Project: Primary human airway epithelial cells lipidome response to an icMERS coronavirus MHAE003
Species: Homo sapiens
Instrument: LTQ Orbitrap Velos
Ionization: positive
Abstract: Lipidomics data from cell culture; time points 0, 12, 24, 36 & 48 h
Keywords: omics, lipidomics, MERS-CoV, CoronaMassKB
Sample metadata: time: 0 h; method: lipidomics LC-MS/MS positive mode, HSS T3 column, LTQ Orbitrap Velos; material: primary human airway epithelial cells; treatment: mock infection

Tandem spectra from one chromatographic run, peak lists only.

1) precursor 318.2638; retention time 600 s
large [over 30%]: [300.311, 301.342]
medium [10 to 30%]: [169.902, 229.235, 260.283, 262.300, 273.320, 276.315, 282.330, 286.341]
small [up to 10%]: [157.132, 163.139, 178.132, 255.283]

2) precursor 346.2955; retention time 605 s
large [over 30%]: [165.214, 301.294, 328.369, 329.393]
medium [10 to 30%]: [101.100, 203.185, 258.252, 283.325, 311.284]
small [up to 10%]: [123.155, 231.255, 257.264, 286.303, 314.377]

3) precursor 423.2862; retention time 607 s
large [over 30%]: [350.353, 378.382, 405.371]
medium [10 to 30%]: [96.125, 169.168, 321.277, 377.423]
small [up to 10%]: [195.202, 310.357, 322.334, 363.393, 365.448, 379.254, 391.321]

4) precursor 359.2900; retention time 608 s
large [over 30%]: [341.299]
medium [10 to 30%]: [283.252, 299.298, 301.334, 303.311, 314.348, 342.393]
small [up to 10%]: [203.234, 219.260, 241.231, 257.257, 259.156, 317.283, 327.317]

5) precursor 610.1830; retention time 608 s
large [over 30%]: [355.070]
medium [10 to 30%]: [149.045, 221.084, 239.095, 281.051, 285.009, 299.062, 415.036]
small [up to 10%]: [167.055, 225.043, 344.976, 400.984, 418.995, 489.056]

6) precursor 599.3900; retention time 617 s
large [over 30%]: [184.185, 216.167, 298.272, 499.458]
medium [10 to 30%]: [302.261, 385.358, 467.483, 554.513, 581.578]
small [up to 10%]: [166.217, 196.241, 210.185, 459.426, 567.564]

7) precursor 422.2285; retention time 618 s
large [over 30%]: [338.171, 376.260, 377.263]
medium [10 to 30%]: [237.087, 321.145]
small [up to 10%]: [102.091, 211.108, 236.101, 254.113, 320.160, 422.225]

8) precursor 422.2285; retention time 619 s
large [over 30%]: [320.249, 321.228, 338.257, 376.390, 377.367]
small [up to 10%]: [295.249, 306.323, 322.188, 378.267, 404.357, 405.358]

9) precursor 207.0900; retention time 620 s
large [over 30%]: [149.080, 151.121, 165.174, 189.195]
medium [10 to 30%]: [137.123, 161.191, 179.144]
small [up to 10%]: [95.116, 119.066, 121.091, 125.137, 135.157, 147.123, 171.187]

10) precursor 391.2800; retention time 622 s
large [over 30%]: [149.041, 279.192, 359.278, 373.406]
medium [10 to 30%]: [113.137, 306.328, 307.339, 331.363, 355.416, 372.423]
small [up to 10%]: [167.111, 347.367, 349.396, 374.379]

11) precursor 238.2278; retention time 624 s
large [over 30%]: [124.134, 138.137, 139.174, 221.918]
medium [10 to 30%]: [167.077, 181.217, 196.146]
small [up to 10%]: [113.154, 168.162, 192.233, 194.239, 203.251, 222.759]

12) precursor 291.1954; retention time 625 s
large [over 30%]: [107.085, 109.101, 121.101, 123.117, 135.080, 149.060, 273.184, 291.193]
medium [10 to 30%]: [151.111, 175.111, 177.091, 203.143, 221.151, 233.153]

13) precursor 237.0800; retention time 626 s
large [over 30%]: [116.968, 195.036]
medium [10 to 30%]: [237.083]
small [up to 10%]: [134.979, 152.989, 179.143, 181.122, 219.174]

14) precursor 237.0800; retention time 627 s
large [over 30%]: [195.136, 219.271]
medium [10 to 30%]: [179.221]
small [up to 10%]: [123.137, 139.094, 140.181, 149.124, 151.158, 153.168, 161.212, 177.211, 195.860, 201.248, 220.026]

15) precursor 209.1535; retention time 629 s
large [over 30%]: [191.200]
medium [10 to 30%]: [151.192, 165.184]
small [up to 10%]: [135.109, 139.054, 149.192, 166.130, 192.246]

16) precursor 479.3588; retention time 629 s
large [over 30%]: [308.197, 374.243, 392.254]
small [up to 10%]: [102.128, 109.102, 318.975, 402.238, 423.132]

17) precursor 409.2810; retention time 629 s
large [over 30%]: [140.107]
medium [10 to 30%]: [357.278]
small [up to 10%]: [95.086, 107.085, 109.101, 121.101, 123.080, 137.096, 140.142, 149.060, 336.219, 356.296, 374.306, 375.287]

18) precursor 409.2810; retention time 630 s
large [over 30%]: [391.454, 392.478]
medium [10 to 30%]: [140.083, 349.341, 373.401]
small [up to 10%]: [123.150, 223.282, 255.133, 307.338, 350.353, 351.434, 353.427, 364.445, 377.405]

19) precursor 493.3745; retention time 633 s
large [over 30%]: [392.404]
medium [10 to 30%]: [393.370, 394.405]
small [up to 10%]: [380.402, 381.387, 435.356, 475.563, 476.482]

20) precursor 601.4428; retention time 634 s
large [over 30%]: [210.254]
medium [10 to 30%]: [210.856]
small [up to 10%]: [392.413]

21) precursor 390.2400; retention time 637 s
large [over 30%]: [306.337]
medium [10 to 30%]: [307.331, 372.420]
small [up to 10%]: [223.254, 288.348, 289.356, 333.301, 362.424]

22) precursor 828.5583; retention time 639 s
large [over 30%]: [643.887, 741.829, 810.746, 811.740]
medium [10 to 30%]: [770.783, 792.673, 797.934]
small [up to 10%]: [437.390, 442.257, 728.672, 742.733, 743.516, 744.436, 796.653]

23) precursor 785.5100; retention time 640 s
large [over 30%]: [199.234, 392.392, 393.334, 394.333, 767.601, 768.681, 777.219]
medium [10 to 30%]: [578.753, 687.731, 698.691, 700.492, 740.941, 753.655, 766.616]

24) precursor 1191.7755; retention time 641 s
large [over 30%]: [857.750, 867.555, 902.906, 903.992, 924.060, 930.849, 1023.489, 1074.481, 1103.875, 1128.397, 1137.519, 1159.834, 1162.421, 1176.969]

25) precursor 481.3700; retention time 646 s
large [over 30%]: [393.420, 394.412]
medium [10 to 30%]: [392.437]
small [up to 10%]: [449.284, 462.499, 463.473]

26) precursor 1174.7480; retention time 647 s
large [over 30%]: [449.542, 625.842, 742.169, 743.433, 792.466, 822.679, 908.939, 1087.877, 1088.530, 1089.915, 1131.990, 1142.620, 1156.959, 1159.734]

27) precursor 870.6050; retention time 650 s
large [over 30%]: [685.817]
medium [10 to 30%]: [803.757, 852.599]
small [up to 10%]: [536.645, 725.400, 783.726, 785.599, 799.644, 821.864, 835.636, 838.333, 838.985, 853.551, 861.803]

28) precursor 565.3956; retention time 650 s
large [over 30%]: [392.364, 547.510]
medium [10 to 30%]: [156.187, 174.166]
small [up to 10%]: [546.709, 548.457]

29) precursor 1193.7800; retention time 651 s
large [over 30%]: [534.577, 572.264, 675.496, 859.805, 860.556, 905.250, 916.275, 1048.734, 1067.459, 1095.745, 1105.826, 1133.597, 1155.565, 1159.233]

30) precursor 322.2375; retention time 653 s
large [over 30%]: [251.161, 322.242]
medium [10 to 30%]: [151.073, 221.151, 222.154, 252.164]
small [up to 10%]: [95.087, 109.101, 209.115, 220.109, 234.215, 239.161, 245.161, 304.234]

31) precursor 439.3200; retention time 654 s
large [over 30%]: [309.200, 310.202, 376.250, 394.259]
medium [10 to 30%]: [308.196, 375.244, 393.257]
small [up to 10%]: [149.058, 210.184, 312.814, 327.077, 357.104, 374.243, 383.142]

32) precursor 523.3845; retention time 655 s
large [over 30%]: [132.096, 505.373]
medium [10 to 30%]: [392.445, 465.402, 491.453, 506.242]
small [up to 10%]: [421.412, 436.464, 439.466, 447.387, 449.517, 463.293, 478.577, 487.517]

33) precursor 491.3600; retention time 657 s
large [over 30%]: [100.112, 392.254]
medium [10 to 30%]: [308.197, 374.243]

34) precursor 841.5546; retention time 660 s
large [over 30%]: [656.891, 823.909, 824.800]
medium [10 to 30%]: [630.692, 674.749, 754.862, 806.744, 809.623]
small [up to 10%]: [450.402, 586.799, 634.844, 655.843, 759.870, 805.684]

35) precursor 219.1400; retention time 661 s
large [over 30%]: [107.075, 149.105, 163.191, 177.219, 201.136]
medium [10 to 30%]: [145.148, 159.135, 191.197, 202.068]
small [up to 10%]: [123.105, 147.129, 149.863, 173.168, 178.056]

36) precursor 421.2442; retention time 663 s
large [over 30%]: [291.194, 376.260]
medium [10 to 30%]: [375.251]
small [up to 10%]: [140.143, 149.060, 170.142, 235.119, 236.126, 253.128, 320.185, 337.187, 403.286]

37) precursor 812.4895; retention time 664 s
large [over 30%]: [207.998]
medium [10 to 30%]: [120.966, 605.549, 627.531]
small [up to 10%]: [110.021]

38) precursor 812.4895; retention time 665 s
large [over 30%]: [208.045, 605.808, 627.801, 714.770, 725.704]
medium [10 to 30%]: [794.587, 795.490]
small [up to 10%]: [208.826, 454.346, 726.654, 740.249, 752.569, 777.619, 780.667]

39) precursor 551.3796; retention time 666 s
large [over 30%]: [392.388, 533.533]
small [up to 10%]: [142.189, 393.367, 532.604]

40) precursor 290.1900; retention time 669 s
large [over 30%]: [234.249, 271.270, 272.271]
medium [10 to 30%]: [207.160, 273.297]
small [up to 10%]: [149.103, 167.206, 168.187, 218.944, 229.187, 243.264, 244.237, 255.107, 262.305]

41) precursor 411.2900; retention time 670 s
large [over 30%]: [351.223, 393.395, 394.367]
medium [10 to 30%]: [233.228, 309.324, 337.315, 353.279, 365.423, 375.374, 379.378, 392.475]
small [up to 10%]: [295.351, 355.326, 369.368]

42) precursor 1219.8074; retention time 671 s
large [over 30%]: [516.295, 885.608, 916.397, 978.286, 1059.206, 1062.328, 1078.431, 1131.573, 1133.034, 1148.026, 1201.851, 1203.097, 1205.245, 1214.865]

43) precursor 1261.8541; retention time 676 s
large [over 30%]: [940.707, 949.933, 950.582, 957.439, 1122.125, 1154.877, 1173.587, 1191.163, 1202.824, 1218.336, 1223.558, 1243.855]
medium [10 to 30%]: [615.586, 1016.587]

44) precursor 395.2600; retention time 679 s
large [over 30%]: [107.049, 149.059, 239.198, 281.195, 282.200, 311.204]
medium [10 to 30%]: [140.106, 240.202, 283.205, 310.203, 377.253, 377.352]
small [up to 10%]: [217.084, 309.195]

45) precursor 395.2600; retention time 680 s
large [over 30%]: [376.423, 377.398]
medium [10 to 30%]: [282.338, 310.353, 375.390]
small [up to 10%]: [239.282, 281.320, 283.328, 311.311, 335.390, 349.355, 363.395, 374.391, 378.358]

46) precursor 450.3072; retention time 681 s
large [over 30%]: [308.196, 392.254]
medium [10 to 30%]: [374.244]
small [up to 10%]: [99.097, 106.951, 127.951, 154.865, 162.970, 175.790, 405.292]

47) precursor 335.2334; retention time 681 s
large [over 30%]: [123.080, 149.060, 233.150, 303.229]
medium [10 to 30%]: [289.216, 317.210]
small [up to 10%]: [95.086, 109.101, 119.085, 123.116, 137.096, 153.127, 221.150, 249.146]

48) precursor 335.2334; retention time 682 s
large [over 30%]: [317.394]
small [up to 10%]: [123.127, 249.315, 279.146, 289.362, 318.292]

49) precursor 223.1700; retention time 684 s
large [over 30%]: [205.238]
medium [10 to 30%]: [147.195, 165.105, 166.170, 167.143, 207.186]
small [up to 10%]: [121.130, 127.153, 139.120, 141.186, 163.189, 167.865, 187.230, 206.200]

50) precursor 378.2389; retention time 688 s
large [over 30%]: [333.384]
medium [10 to 30%]: [360.432]
small [up to 10%]: [294.324, 295.263, 334.037, 361.377]

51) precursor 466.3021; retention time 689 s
large [over 30%]: [421.442, 422.365]
medium [10 to 30%]: [319.300, 320.308]
small [up to 10%]: [337.277, 338.325, 420.788, 423.137]

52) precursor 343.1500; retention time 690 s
large [over 30%]: [221.138, 297.220, 298.314, 325.337]
medium [10 to 30%]: [149.121, 177.138, 193.207, 220.183, 227.140, 243.146, 287.174]
small [up to 10%]: [283.137, 324.295, 326.278]

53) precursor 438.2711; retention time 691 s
large [over 30%]: [309.200, 375.247, 393.257]
medium [10 to 30%]: [291.193, 308.197, 392.252]
small [up to 10%]: [96.081, 166.818, 183.859, 251.002, 259.183, 337.187, 339.907, 383.380]

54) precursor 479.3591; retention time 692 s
large [over 30%]: [308.196, 350.244, 367.269, 392.254]
medium [10 to 30%]: [213.145, 325.272, 374.243]
small [up to 10%]: [108.846, 141.889, 165.994, 379.125, 432.902, 434.299, 465.157]

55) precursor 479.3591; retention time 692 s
large [over 30%]: [392.375]
medium [10 to 30%]: [367.400, 434.476]
small [up to 10%]: [325.329, 368.384, 419.495, 421.472, 461.422]

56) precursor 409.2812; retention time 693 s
large [over 30%]: [391.444]
medium [10 to 30%]: [336.366, 349.395, 377.436, 392.394]
small [up to 10%]: [123.133, 255.293, 287.347, 307.347, 310.345, 353.412, 364.421, 365.415, 367.361]

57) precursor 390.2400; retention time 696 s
large [over 30%]: [306.338]
medium [10 to 30%]: [307.270]
small [up to 10%]: [223.236, 362.391, 372.437]

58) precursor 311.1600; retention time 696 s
large [over 30%]: [283.169, 311.164]
medium [10 to 30%]: [149.060, 161.096, 189.091]
small [up to 10%]: [135.080, 161.059, 173.096, 222.120, 254.147, 255.150, 282.125, 283.134, 293.154]

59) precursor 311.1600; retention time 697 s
large [over 30%]: [283.271]
medium [10 to 30%]: [189.221, 283.915]
small [up to 10%]: [109.100, 139.889, 161.173, 167.172, 177.218, 219.224, 222.270, 265.335, 274.748, 278.337, 294.223]

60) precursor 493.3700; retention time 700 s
large [over 30%]: [392.417, 475.482]
medium [10 to 30%]: [393.434, 394.388, 417.417, 433.343, 435.431, 448.440, 476.515, 484.875]
small [up to 10%]: [273.288, 430.516, 457.532, 461.515]
